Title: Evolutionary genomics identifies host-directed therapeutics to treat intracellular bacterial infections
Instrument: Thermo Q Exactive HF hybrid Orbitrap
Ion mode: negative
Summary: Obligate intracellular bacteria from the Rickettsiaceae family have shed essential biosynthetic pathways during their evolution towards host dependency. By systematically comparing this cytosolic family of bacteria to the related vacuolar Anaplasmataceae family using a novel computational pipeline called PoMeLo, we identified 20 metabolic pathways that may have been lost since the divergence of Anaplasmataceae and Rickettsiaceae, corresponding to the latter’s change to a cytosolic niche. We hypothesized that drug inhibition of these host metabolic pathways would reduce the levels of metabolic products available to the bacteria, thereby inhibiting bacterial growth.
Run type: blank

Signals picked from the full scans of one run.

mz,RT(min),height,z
186.9339,7.19,7.2e4,-
291.0903,7.19,6.0e4,-
123.9020,7.19,4.8e4,-
112.9634,7.22,9.4e4,-
138.9068,7.23,8.2e4,-
112.9889,7.24,7.6e4,-
143.8651,7.24,7.2e4,-
87.9254,7.24,5.9e4,-
214.8799,7.25,2.3e5,-
191.8551,7.25,1.3e5,-
141.8680,7.25,1.3e5,-
307.8561,7.25,6.0e4,-
91.0199,7.26,2.3e5,-
113.0073,7.26,1.0e5,-
231.9976,7.26,4.9e4,-
137.9866,7.26,5.9e4,-
333.8959,7.26,5.2e4,-
168.8362,7.27,3.8e5,-
142.9817,7.27,1.4e5,-
376.8126,7.27,1.4e5,-
289.8854,7.27,1.2e5,-
94.9806,7.27,1.0e5,-
112.9893,7.27,9.4e4,-
197.8898,7.27,9.3e4,-
330.8073,7.27,5.1e4,-
170.8332,7.28,5.6e5,-
174.8289,7.28,1.2e5,-
185.8657,7.28,9.7e4,-
197.8522,7.28,6.5e4,-
231.8702,7.28,5.3e4,-
281.9501,7.28,4.8e4,-
207.9186,7.29,1.1e5,-
223.0395,7.29,5.7e4,-
172.8301,7.30,2.8e5,-
136.9097,7.30,2.2e5,-
140.9861,7.30,6.1e4,-
166.8331,7.32,9.8e4,-
92.9200,7.32,7.8e4,-
112.9630,7.33,9.8e4,-
130.9925,7.33,6.7e4,-
116.0353,7.34,4.1e5,-
68.9958,7.34,3.2e5,-
349.8673,7.34,9.2e4,-
157.9312,7.34,8.5e4,-
77.0213,7.34,6.6e4,-
384.8462,7.34,6.3e4,-
142.9961,7.34,5.5e4,-
291.0076,7.34,5.3e4,-
112.9808,7.34,4.9e4,-
158.8467,7.35,1.7e5,-
347.8328,7.35,4.8e4,-
126.8809,7.37,2.5e5,-
260.9161,7.37,6.0e4,-
140.9858,7.37,5.1e4,-
191.0197,7.37,5.0e4,-
92.9957,7.37,8.3e4,-
226.9949,7.37,6.3e4,-
163.8396,7.37,6.1e4,-
170.8708,7.38,4.4e5,-
172.8678,7.38,3.0e5,-
182.8965,7.39,2.2e5,-
340.8358,7.39,1.5e5,-
248.8872,7.39,1.1e5,-
237.8712,7.39,6.5e4,-
259.0012,7.39,5.9e4,-
68.9957,7.40,3.5e5,-
326.8301,7.40,9.0e4,-
337.8873,7.40,5.9e4,-
113.0072,7.41,1.2e5,-
136.8630,7.42,4.4e5,-
116.0353,7.42,4.0e5,-
272.8829,7.42,1.1e5,-
336.8907,7.42,9.9e4,-
138.8601,7.42,7.9e4,-
161.8425,7.42,7.0e4,-
195.8552,7.42,5.2e4,-
231.9956,7.42,5.0e4,-
386.8414,7.43,4.5e5,-
224.1089,7.43,1.6e5,1
292.0965,7.43,5.3e4,-
317.8805,7.44,8.3e4,-
268.0693,7.44,5.6e4,-
408.8234,7.46,1.7e5,-
202.9973,7.46,8.3e4,-
126.0308,7.47,1.1e5,-
91.0002,7.47,6.3e4,-
178.0510,7.47,5.0e4,-
90.9870,7.48,1.7e5,-
91.0188,7.48,1.5e5,-
398.7945,7.49,5.1e4,-
462.8054,7.49,5.0e4,-
235.0036,7.49,8.1e4,-
80.9749,7.50,8.3e4,-
102.9488,7.50,2.4e5,-
90.9880,7.50,1.9e5,-
142.9817,7.50,1.8e5,-
403.8786,7.50,1.2e5,-
168.9810,7.50,5.8e4,-
196.8944,7.51,5.6e4,-
112.9810,7.51,5.8e4,-
110.9757,7.53,3.3e5,-
80.9652,7.53,3.1e5,-
336.8588,7.53,2.1e5,-
385.8333,7.53,5.1e4,-
68.9957,7.53,3.8e5,-
113.0084,7.53,1.4e5,-
387.8428,7.53,6.6e4,-
91.0003,7.53,6.3e4,-
482.7898,7.53,5.8e4,-
188.9331,7.54,1.9e5,-
119.9469,7.54,6.3e4,-
150.1154,7.56,1.1e5,-
112.9811,7.56,4.7e4,-
112.9642,7.58,1.3e5,-
299.9192,7.58,9.8e4,-
68.9957,7.58,3.9e5,-
96.9696,7.58,1.3e5,-
144.9773,7.58,9.2e4,-
137.0243,7.58,8.1e4,-
215.0328,7.58,7.5e4,-
162.9824,7.58,6.0e4,-
119.0349,7.59,1.1e5,-
131.0349,7.59,8.0e4,-
234.8722,7.59,6.4e4,-
339.0225,7.59,5.4e4,-
239.0976,7.60,2.8e5,1
117.0193,7.60,2.5e5,-
472.8338,7.60,1.6e5,1
240.8709,7.60,9.5e4,-
233.0069,7.60,8.3e4,-
307.0851,7.60,8.2e4,-
130.0447,7.60,7.2e4,-
238.8701,7.60,6.7e4,-
256.9207,7.60,5.0e4,-
239.8713,7.60,4.8e4,-
285.9086,7.61,3.3e5,-
239.9031,7.61,2.0e5,-
102.9488,7.61,2.0e5,-
91.0192,7.61,1.9e5,-
98.9720,7.61,1.8e5,-
144.9918,7.61,1.6e5,-
113.0070,7.61,1.4e5,-
142.9817,7.61,1.4e5,-
121.0294,7.61,1.4e5,-
404.8463,7.61,1.3e5,-
148.0553,7.61,1.0e5,-
144.9432,7.61,8.7e4,-
127.0012,7.61,7.7e4,-
241.0106,7.61,6.7e4,-
159.0075,7.61,5.6e4,-
202.9974,7.61,5.2e4,-
236.8704,7.61,4.8e4,-
94.9950,7.61,1.9e5,-
210.9315,7.61,1.6e5,-
189.9316,7.61,7.3e4,-
144.9773,7.62,1.1e5,-
184.9159,7.62,4.7e4,-
208.9346,7.63,3.8e5,-
235.9536,7.63,1.5e5,-
286.9117,7.63,5.1e4,-
146.9659,7.63,4.6e5,-
112.9629,7.63,1.9e5,-
316.8746,7.63,1.1e5,-
232.9247,7.63,1.0e5,-
286.9510,7.63,9.8e4,-
174.9541,7.63,7.7e4,-
353.8962,7.63,7.6e4,-
104.9538,7.63,7.3e4,-
375.8781,7.63,4.8e4,-
249.9969,7.63,4.7e4,-
218.9634,7.64,4.7e5,-
102.9568,7.64,2.7e5,-
173.9574,7.64,8.8e4,-
384.8622,7.64,8.4e4,-
154.9473,7.64,7.9e4,-
540.8216,7.64,7.7e4,-
197.9631,7.64,7.6e4,-
443.8654,7.64,5.2e4,-
324.9081,7.64,4.9e4,-
421.8838,7.64,4.9e4,-
129.9757,7.65,4.5e5,-
462.8785,7.65,3.1e5,1
306.9191,7.65,1.2e5,-
238.9317,7.65,7.0e4,-
392.8956,7.65,6.4e4,-
537.9765,7.65,5.7e4,-
112.9644,7.65,2.2e5,-
530.8657,7.65,1.9e5,1
90.9884,7.65,1.6e5,-
598.8535,7.65,1.3e5,-
374.9066,7.65,8.8e4,-
442.8944,7.65,6.7e4,-
273.0615,7.65,5.2e4,-
112.9990,7.67,1.3e5,-
131.0713,7.67,5.2e4,-
116.0353,7.68,4.4e5,-
392.0463,7.68,3.8e5,1
102.0197,7.68,1.1e5,-
130.0509,7.68,1.1e5,-
112.9917,7.68,5.4e4,3
510.8816,7.68,5.4e4,-
184.0073,7.68,3.8e5,-
324.0587,7.68,3.7e5,-
460.0338,7.68,3.1e5,1
128.0353,7.68,2.7e5,-
663.9964,7.68,1.7e5,-
187.0774,7.68,1.2e5,-
255.0650,7.68,6.9e4,-
98.0248,7.68,5.4e4,-
676.9663,7.68,5.0e4,-
578.8692,7.68,4.8e4,-
528.0211,7.69,2.6e5,1
596.0089,7.69,2.0e5,1
731.9839,7.69,1.3e5,-
98.9068,7.69,9.7e4,-
540.9917,7.69,8.8e4,-
799.9713,7.69,8.4e4,1
695.8579,7.69,4.6e4,-
87.0088,7.70,5.1e5,-
75.0088,7.70,5.0e5,-
113.9888,7.70,4.1e5,-
90.9874,7.70,2.2e5,-
385.9388,7.70,2.2e5,1
590.9026,7.70,7.2e4,-
91.0002,7.70,6.9e4,-
694.4352,7.70,6.2e4,-
793.8638,7.70,6.1e4,-
867.9585,7.70,4.9e4,-
762.4223,7.70,6.8e4,-
317.9512,7.71,2.4e5,1
690.8797,7.71,2.3e5,1
728.4285,7.71,8.5e4,-
657.3877,7.71,6.9e4,-
894.8421,7.71,6.7e4,-
796.4159,7.71,5.8e4,-
91.0200,7.71,2.1e5,1
826.8546,7.71,9.4e4,-
250.9647,7.71,5.5e4,-
792.8608,7.72,3.5e5,-
758.8674,7.72,1.7e5,-
763.8447,7.72,5.7e4,-
860.8485,7.72,2.1e5,1
622.8919,7.72,2.0e5,1
864.4034,7.72,5.5e4,-
724.8733,7.73,5.7e5,1
691.3812,7.73,6.8e4,-
759.3687,7.74,5.7e4,2
793.3625,7.74,5.1e4,-
623.3937,7.74,4.9e4,-
114.9898,7.74,1.5e5,-
454.9275,7.74,8.8e4,-
522.9146,7.74,7.5e4,-
725.3749,7.75,5.6e4,-
734.8287,7.76,5.6e4,-
608.9794,7.77,6.8e4,-
666.8414,7.77,8.1e4,-
473.0041,7.78,9.8e4,-
90.9885,7.79,1.9e5,-
269.0415,7.79,1.0e5,-
225.0616,7.79,6.1e4,-
405.0164,7.80,1.4e5,-
227.0773,7.80,6.6e4,-
333.9382,7.80,5.7e4,-
201.0541,7.80,3.5e5,-
181.0717,7.80,1.9e5,-
132.0603,7.80,7.6e4,-
179.0561,7.80,6.7e4,-
178.0881,7.80,5.2e4,-
337.0291,7.81,1.4e5,-
273.0615,7.82,8.7e4,-
218.0442,7.82,7.1e4,-
238.9317,7.82,6.7e4,-
75.0088,7.82,3.9e5,-
136.8630,7.84,2.0e5,-
396.8916,7.84,6.2e4,-
112.9902,7.84,6.1e4,-
129.9757,7.84,5.6e5,-
384.8622,7.84,8.7e4,-
124.0403,7.84,6.3e4,-
113.0076,7.84,1.4e5,-
326.9034,7.85,5.0e5,-
184.9159,7.85,6.5e4,-
102.9568,7.86,1.7e5,-
540.8216,7.86,6.2e4,-
328.9039,7.86,6.1e4,-
134.8651,7.87,5.5e5,-
197.9631,7.87,1.4e5,-
316.8746,7.87,6.3e4,-
258.9159,7.87,4.6e5,1
472.8338,7.87,1.2e5,1
408.8233,7.88,1.3e5,-
144.9432,7.88,5.3e4,-
194.9058,7.88,2.1e5,-
335.8911,7.89,1.7e5,-
113.0080,7.90,8.9e4,-
285.9086,7.90,6.0e4,-
191.9322,7.90,5.6e4,-
140.9860,7.91,7.8e4,-
194.9243,7.91,5.0e4,-
136.9097,7.91,1.0e5,-
102.9488,7.91,1.5e5,-
235.9536,7.91,7.5e4,-
340.8358,7.92,7.3e4,-
386.8414,7.93,2.1e5,-
336.8588,7.93,8.5e4,-
112.9625,7.93,7.4e4,-
260.9160,7.93,6.1e4,-
188.9331,7.93,1.2e5,-
185.0067,7.93,6.5e4,-
126.8809,7.93,6.3e4,-
192.9286,7.94,1.2e5,-
112.9634,7.95,8.7e4,-
248.8871,7.95,6.1e4,-
272.8830,7.95,5.0e4,-
376.8126,7.95,4.8e4,-
119.9469,7.96,1.0e5,-
240.9109,7.96,7.9e4,-
275.9059,7.96,5.3e4,-
207.9186,7.97,1.1e5,-
197.8898,7.99,5.4e4,-
295.0502,8.00,8.9e4,-
126.8809,8.00,7.9e4,-
383.0223,8.00,7.0e4,-
164.8360,8.00,1.6e5,-
337.0167,8.00,1.3e5,-
405.0035,8.00,7.1e4,-
305.0790,8.01,4.7e5,1
497.1725,8.01,7.8e4,-
187.8610,8.01,4.0e5,-
322.0691,8.01,2.2e5,1
170.8708,8.01,1.3e5,-
373.0664,8.01,1.2e5,-
339.8382,8.01,1.0e5,-
214.8799,8.01,9.5e4,-
223.9086,8.01,8.1e4,-
317.8303,8.01,5.6e4,-
385.8739,8.01,5.3e4,-
160.8420,8.02,4.6e5,-
162.8391,8.02,4.2e5,-
144.9234,8.02,3.7e5,-
189.8580,8.02,2.7e5,-
173.9261,8.02,2.6e5,-
213.8797,8.02,1.1e5,-
168.8362,8.02,9.2e4,-
319.0542,8.02,5.3e4,-
145.9235,8.02,4.7e4,-
172.8678,8.03,9.7e4,-
315.8334,8.03,8.7e4,-
325.8623,8.03,7.7e4,-
170.8332,8.03,1.5e5,-
349.8672,8.03,7.5e4,-
172.8302,8.03,6.7e4,-
202.9974,8.05,2.8e5,-
248.9218,8.05,9.9e4,-
254.0815,8.06,8.4e4,-
194.9885,8.06,8.0e4,-
274.8909,8.06,6.2e4,-
231.8697,8.06,1.9e5,-
113.0072,8.06,1.1e5,-
440.9522,8.06,7.7e4,-
162.9824,8.06,7.4e4,-
61.9797,8.06,6.6e4,-
172.9578,8.07,5.3e5,-
226.9607,8.07,5.0e5,1
304.9770,8.07,3.3e5,-
218.9634,8.07,2.9e5,-
191.1116,8.07,2.6e5,-
208.9346,8.07,2.5e5,-
231.9988,8.07,2.1e5,-
372.9644,8.07,1.8e5,-
353.0383,8.07,1.5e5,-
275.9982,8.07,1.4e5,-
129.0384,8.07,1.3e5,-
287.0464,8.07,1.3e5,-
217.0128,8.07,1.2e5,-
92.9957,8.07,1.2e5,-
210.9317,8.07,9.8e4,-
85.0487,8.07,9.8e4,-
113.0084,8.07,9.4e4,-
144.0302,8.07,9.4e4,-
428.9810,8.07,8.9e4,-
105.0193,8.07,8.6e4,-
180.9551,8.07,8.0e4,-
331.9697,8.07,7.3e4,-
171.0662,8.07,6.6e4,-
251.0926,8.07,6.5e4,-
154.9473,8.07,6.2e4,-
113.0244,8.07,5.7e4,-
240.8709,8.07,5.7e4,-
138.9872,8.07,5.5e4,-
197.0220,8.07,5.3e4,-
133.0142,8.07,5.2e4,-
112.9809,8.07,5.1e4,-
188.9980,8.07,4.8e4,-
126.0196,8.07,4.7e4,-
185.0066,8.08,2.2e5,-
133.0666,8.08,1.5e5,-
146.9940,8.08,1.3e5,-
496.9686,8.08,1.1e5,-
189.9316,8.08,1.1e5,-
